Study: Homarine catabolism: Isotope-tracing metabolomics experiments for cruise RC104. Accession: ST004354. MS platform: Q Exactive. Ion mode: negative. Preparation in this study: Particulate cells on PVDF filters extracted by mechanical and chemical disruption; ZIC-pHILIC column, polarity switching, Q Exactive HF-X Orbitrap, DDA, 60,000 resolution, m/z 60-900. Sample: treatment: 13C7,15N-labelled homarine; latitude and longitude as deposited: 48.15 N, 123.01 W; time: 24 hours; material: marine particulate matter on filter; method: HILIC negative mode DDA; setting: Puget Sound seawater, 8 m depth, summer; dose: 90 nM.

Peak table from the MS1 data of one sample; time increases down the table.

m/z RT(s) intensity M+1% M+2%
100.0390 549 2.4e4 - -
144.0555 549 2.2e4 - -
132.0191 549 1.1e4 - -
118.0398 550 3.5e4 - -
173.0824 550 2.4e4 - -
90.0084 550 1.6e4 - -
78.9655 550 1.2e4 - -
138.8743 552 5.9e4 - -
211.9114 552 4.7e4 - -
336.3270 552 1.7e4 - -
76.9900 553 7.1e4 - -
260.7301 553 4.4e4 - -
261.7288 553 3.8e4 - -
248.7406 553 2.6e4 - -
239.7600 553 2.2e4 - -
262.7280 553 2.2e4 - -
250.7384 554 5.1e4 - -
255.7353 554 4.0e4 - -
123.9008 554 3.8e4 - -
241.7574 554 3.1e4 - -
105.9881 554 2.5e4 - -
153.0658 554 2.5e4 - -
243.7548 554 2.3e4 - -
94.9628 554 1.3e4 - -
178.8145 556 8.6e4 - -
259.7311 556 7.6e4 - -
206.7883 556 5.1e4 - -
258.7326 556 4.3e4 - -
296.6887 556 3.7e4 - -
252.7361 556 2.1e4 - -
150.9494 556 1.9e4 - -
63.9912 556 1.8e4 - -
125.8989 556 1.5e4 - -
113.0343 556 1.4e4 - -
136.8614 556 1.3e4 - -
189.0774 556 1.2e4 - -
75.9933 557 5.5e4 - -
107.0431 557 5.3e4 - -
148.0505 557 4.9e4 - -
171.0666 557 4.7e4 - -
121.0507 557 4.7e4 - -
118.0398 557 4.4e4 - -
204.7908 557 4.4e4 - -
133.0507 557 4.3e4 - -
122.0347 557 4.3e4 - -
107.0238 557 4.2e4 - -
96.9104 557 2.8e4 - -
146.0712 557 2.5e4 - -
121.0394 557 2.3e4 - -
96.0553 557 2.0e4 - -
149.0458 557 2.0e4 - -
146.0236 557 2.0e4 - -
208.7856 557 1.9e4 - -
256.7347 557 1.9e4 - -
96.0077 557 1.8e4 - -
89.0132 557 1.7e4 - -
153.8675 557 1.5e4 - -
206.1623 557 1.4e4 - -
213.7834 558 7.2e4 - -
134.0348 558 5.0e4 - -
211.2787 558 4.1e4 - -
298.6864 558 2.2e4 - -
96.9760 559 8.4e4 - -
176.8164 559 6.8e4 - -
226.8791 559 4.3e4 - -
214.7825 559 3.4e4 - -
180.8118 559 3.2e4 - -
96.9205 559 1.9e4 - -
215.7805 561 3.8e4 - -
212.0174 561 3.3e4 - -
216.7800 561 2.6e4 - -
252.7391 561 2.3e4 - -
161.0450 561 1.5e4 - -
156.0556 561 1.3e4 - -
133.0395 561 1.3e4 - -
116.8920 561 1.1e4 - -
199.8597 562 7.8e4 - -
216.8973 562 3.1e4 - -
151.0601 562 3.0e4 - -
135.8936 562 2.1e4 - -
235.9296 562 2.0e4 - -
230.9869 562 1.9e4 - -
217.7782 562 1.8e4 - -
201.8013 562 1.5e4 - -
218.8953 563 5.8e4 - -
162.8399 563 3.7e4 - -
457.8662 563 1.2e4 - -
92.0240 565 8.9e4 - -
145.0508 565 7.8e4 - -
65.0132 565 6.4e4 - -
211.7857 565 5.2e4 - -
228.8769 565 4.8e4 - -
162.0662 565 2.8e4 - -
212.7850 565 2.2e4 - -
137.0344 565 2.2e4 - -
172.0619 565 1.5e4 - -
128.0341 565 1.5e4 - -
169.0973 565 1.1e4 - -
199.8043 566 7.7e4 - -
136.8619 566 5.5e4 - -
205.9000 566 5.2e4 - -
186.9238 566 3.6e4 - -
116.8920 566 2.5e4 - -
154.8744 566 2.2e4 - -
187.0370 566 2.1e4 - -
118.9504 566 2.0e4 - -
132.8989 566 1.4e4 - -
330.8844 566 1.3e4 - -
136.8905 567 5.3e4 - -
61.0080 567 1.3e4 - -
254.7363 567 1.1e4 - -
201.8576 568 8.7e4 - -
212.0939 568 8.0e4 - -
61.0165 568 7.0e4 - -
158.8439 568 4.5e4 - -
168.8352 568 4.3e4 - -
164.8382 568 3.0e4 - -
207.8981 568 2.5e4 - -
176.9038 568 1.4e4 - -
203.8549 570 4.0e4 - -
216.7904 570 2.9e4 - -
206.7910 570 2.3e4 - -
231.9336 570 2.0e4 - -
156.8723 570 1.8e4 - -
61.0026 570 1.8e4 - -
118.8893 571 1.7e4 - -
358.8555 571 1.6e4 - -
222.7836 571 1.4e4 - -
218.7883 572 7.2e4 - -
220.7859 572 4.3e4 - -
212.2369 572 3.2e4 - -
175.8392 572 2.8e4 - -
356.8574 572 1.4e4 - -
96.9207 573 5.7e4 - -
282.0840 573 3.2e4 - -
207.9779 573 2.0e4 - -
212.0257 573 1.6e4 - -
174.8274 573 1.4e4 - -
215.0819 573 1.4e4 - -
158.8457 573 1.3e4 - -
244.0822 574 7.7e4 - -
203.9020 574 2.5e4 - -
208.7888 574 1.9e4 - -
376.8658 574 1.8e4 - -
374.8678 575 1.7e4 - -
210.9310 577 5.0e4 - -
116.8922 577 4.8e4 - -
159.0663 577 1.7e4 - -
188.8183 577 1.2e4 - -
164.8385 578 6.1e4 - -
171.8310 578 4.4e4 - -
161.9017 578 2.6e4 - -
114.8942 579 4.8e4 - -
100.9843 579 4.6e4 - -
248.0542 579 2.3e4 - -
187.0967 579 1.5e4 - -
318.0606 579 1.4e4 - -
180.8587 579 1.4e4 - -
209.9753 579 1.4e4 - -
209.9334 579 1.3e4 - -
172.8311 579 1.3e4 - -
101.0594 580 3.8e4 - -
132.0654 580 2.3e4 - -
328.1681 580 1.4e4 - -
96.9528 580 1.2e4 - -
330.9185 582 5.8e4 25 56
312.9080 582 5.8e4 27 46
177.0395 582 3.1e4 - -
212.9473 582 3.0e4 - -
174.8280 582 1.7e4 - -
119.9457 582 1.7e4 - -
61.0060 582 1.3e4 - -
96.9207 583 6.6e4 - -
171.8297 583 3.1e4 - -
311.9117 583 2.5e4 - -
96.9624 583 2.3e4 - -
212.0186 583 2.2e4 - -
232.9241 583 1.9e4 - -
250.9215 583 1.6e4 - -
61.9907 583 1.2e4 - -
116.8923 584 3.9e4 - -
212.8745 584 3.3e4 - -
173.8281 584 2.7e4 - -
248.9243 584 1.4e4 - -
189.8980 584 1.2e4 - -
132.9530 584 1.2e4 - -
226.8083 584 1.1e4 - -
178.8329 585 3.8e4 - -
258.9207 585 3.8e4 - -
160.9050 585 2.3e4 - -
166.8354 585 2.0e4 - -
137.9438 585 1.8e4 - -
177.0771 585 1.5e4 - -
125.0344 586 2.3e4 - -
170.8807 586 1.6e4 - -
190.0725 586 1.3e4 - -
336.8982 586 1.3e4 - -
198.0777 586 1.2e4 - -
149.0452 586 1.2e4 - -
98.9594 586 1.1e4 - -
140.8713 587 4.4e4 - -
180.0657 587 2.5e4 - -
188.8470 587 1.7e4 - -
329.9222 587 1.6e4 - -
206.8453 587 1.5e4 - -
214.8585 587 1.4e4 - -
113.9225 589 3.3e4 - -
286.9116 589 2.4e4 - -
190.8441 589 1.6e4 - -
199.1694 589 1.5e4 - -
119.0238 589 1.3e4 - -
234.9304 589 1.2e4 - -
186.8498 589 1.2e4 - -
187.0967 589 1.1e4 - -
156.9967 590 2.2e4 - -
212.8611 590 1.2e4 - -
120.0554 591 7.5e4 - -
145.0507 591 6.7e4 - -
157.0509 591 3.8e4 - -
116.0026 591 3.1e4 - -
175.0615 591 2.2e4 - -
276.9313 591 1.8e4 - -
173.0823 591 1.2e4 - -
61.0039 591 1.1e4 - -
96.9207 593 8.6e4 - -
291.0664 593 2.7e4 - -
121.0283 593 2.1e4 - -
212.0184 593 2.0e4 - -
189.0774 593 1.1e4 - -
289.0693 594 8.9e4 - -
61.0360 594 2.5e4 - -
145.0508 595 5.8e4 - -
110.8977 595 4.1e4 - -
161.0822 595 1.2e4 - -
141.0658 596 4.0e4 - -
166.8355 596 2.0e4 - -
202.0400 596 1.7e4 - -
253.0924 597 2.3e4 - -
172.9569 597 2.1e4 - -
61.0030 597 1.3e4 - -
61.0169 598 7.6e4 - -
152.8826 598 1.8e4 - -
116.0026 600 4.2e4 - -
251.9449 601 1.2e4 - -
197.9571 602 1.8e4 - -
180.8586 602 1.8e4 - -
212.1320 602 1.7e4 - -
215.0320 602 1.7e4 - -
93.0163 602 1.2e4 - -
216.0984 602 1.2e4 - -
196.0641 604 2.9e4 - -
212.8743 604 2.3e4 - -
211.2786 604 2.2e4 - -
96.0077 604 2.0e4 - -
96.7221 604 1.4e4 - -
198.9536 605 6.9e4 - -
130.9950 605 2.0e4 - -
188.0920 605 1.2e4 - -
169.0972 605 1.2e4 - -
116.0025 606 4.3e4 - -
169.8343 606 1.5e4 - -
115.9196 606 1.4e4 - -
100.0026 606 1.3e4 - -
61.0172 608 4.0e4 - -
66.0084 608 2.4e4 - -
254.9382 609 1.7e4 - -
212.9392 610 6.3e4 16 102
130.0398 610 4.5e4 - -
157.0509 610 4.2e4 - -
61.0362 610 2.4e4 - -
146.0712 610 1.5e4 - -
202.0727 610 1.5e4 - -
133.0395 610 1.2e4 - -
61.0004 611 8.3e4 - -
131.0351 611 6.0e4 - -
122.0347 611 5.8e4 - -
134.0348 611 5.3e4 - -
65.0132 611 4.9e4 - -
133.0507 611 4.8e4 - -
68.0128 611 4.7e4 - -
118.0398 611 3.9e4 - -
110.0347 611 3.7e4 - -
124.0504 611 3.6e4 - -
147.0664 611 3.4e4 - -
93.0081 611 3.3e4 - -
159.0666 611 2.8e4 - -
172.0274 611 2.6e4 - -
186.0776 611 2.5e4 - -
108.0190 611 2.4e4 - -
116.0241 611 2.3e4 - -
175.0607 611 2.1e4 - -
90.0084 611 2.0e4 - -
121.0395 611 2.0e4 - -
144.0556 611 1.8e4 - -
69.0081 611 1.6e4 - -
162.0662 611 1.5e4 - -
198.0778 611 1.5e4 - -
82.9528 611 1.3e4 - -
172.0619 611 1.3e4 - -
248.9728 611 1.3e4 - -
177.0772 611 1.2e4 - -
89.9683 613 8.4e4 - -
125.9451 613 3.6e4 - -
123.9481 613 3.4e4 - -
183.9506 613 1.5e4 - -
172.8311 613 1.4e4 - -
197.9723 613 1.3e4 - -
185.9486 613 1.2e4 - -
61.1150 614 7.9e4 - -
154.9928 614 7.3e4 - -
142.9717 614 6.9e4 - -
140.9747 614 6.1e4 - -
117.9997 614 4.2e4 - -
252.9411 614 3.7e4 - -
195.9753 614 2.7e4 - -
144.9688 614 2.6e4 - -
156.9898 614 2.2e4 - -
97.2155 614 1.6e4 - -
224.0068 614 1.6e4 - -
167.0907 614 1.4e4 - -
288.9086 614 1.4e4 - -
123.0187 614 1.2e4 - -
61.0166 615 5.5e4 - -
96.9621 615 2.7e4 - -
61.9980 615 1.7e4 - -
173.0456 615 1.2e4 - -
174.8279 616 1.8e4 - -
251.9447 616 1.3e4 - -
159.0657 618 2.1e4 - -
130.9560 619 4.0e4 - -
270.1112 619 2.9e4 - -
106.9214 619 2.1e4 - -
119.0337 619 1.7e4 - -
328.1682 619 1.7e4 - -
127.9422 619 1.4e4 - -
108.9006 620 6.1e4 - -
116.0026 620 5.3e4 - -
63.9912 620 4.1e4 - -
108.9185 620 2.3e4 - -
163.0269 620 2.3e4 - -
153.8675 620 1.3e4 - -
115.0024 620 1.1e4 - -
128.9979 622 2.1e4 - -
61.0016 622 1.8e4 - -
99.0185 623 2.3e4 - -
112.9980 623 2.2e4 - -
116.9164 623 1.7e4 - -
108.0190 623 1.1e4 - -
61.0008 625 9.0e4 - -
87.0074 625 3.8e4 - -
105.0180 625 3.3e4 - -
96.9531 625 2.2e4 - -
150.8856 625 1.7e4 - -
149.0444 626 2.9e4 - -
102.0183 626 2.4e4 - -
171.0765 626 2.0e4 - -
93.0081 626 1.5e4 - -
193.9782 627 2.0e4 - -
132.9531 627 1.6e4 - -
306.0878 627 1.2e4 - -
61.0263 627 1.2e4 - -
128.0535 627 1.2e4 - -
61.1150 629 8.5e4 - -
61.0165 629 7.9e4 - -
184.0065 629 3.7e4 - -
211.2786 629 2.2e4 - -
198.0778 629 1.4e4 - -
145.0509 630 6.0e4 - -
112.9843 630 4.2e4 - -
171.8308 630 3.1e4 - -
159.0764 630 2.5e4 - -
249.0546 630 2.2e4 - -
165.0710 630 1.9e4 - -
96.7222 630 1.8e4 - -
132.0290 630 1.4e4 - -
97.0186 631 2.1e4 - -
157.0505 631 2.0e4 - -
187.0603 631 1.7e4 - -
212.2368 631 1.5e4 - -
96.9588 632 2.5e4 - -
166.8355 632 1.9e4 - -
142.0498 633 1.4e4 - -
204.8246 635 2.1e4 - -
216.8557 635 1.1e4 - -
96.9759 636 5.3e4 - -
219.0448 636 2.3e4 - -
133.0313 636 1.7e4 - -
110.9332 637 4.1e4 - -
96.9753 637 3.9e4 - -
160.0605 637 3.2e4 - -
290.0727 638 4.9e4 - -
116.0340 638 3.5e4 - -
202.8275 638 1.5e4 - -
129.0545 638 1.3e4 - -
239.1397 638 1.1e4 - -
217.0478 640 7.5e4 - -
118.9505 640 2.3e4 - -
130.8964 640 2.2e4 - -
250.0484 641 4.6e4 - -
130.0497 641 3.1e4 - -
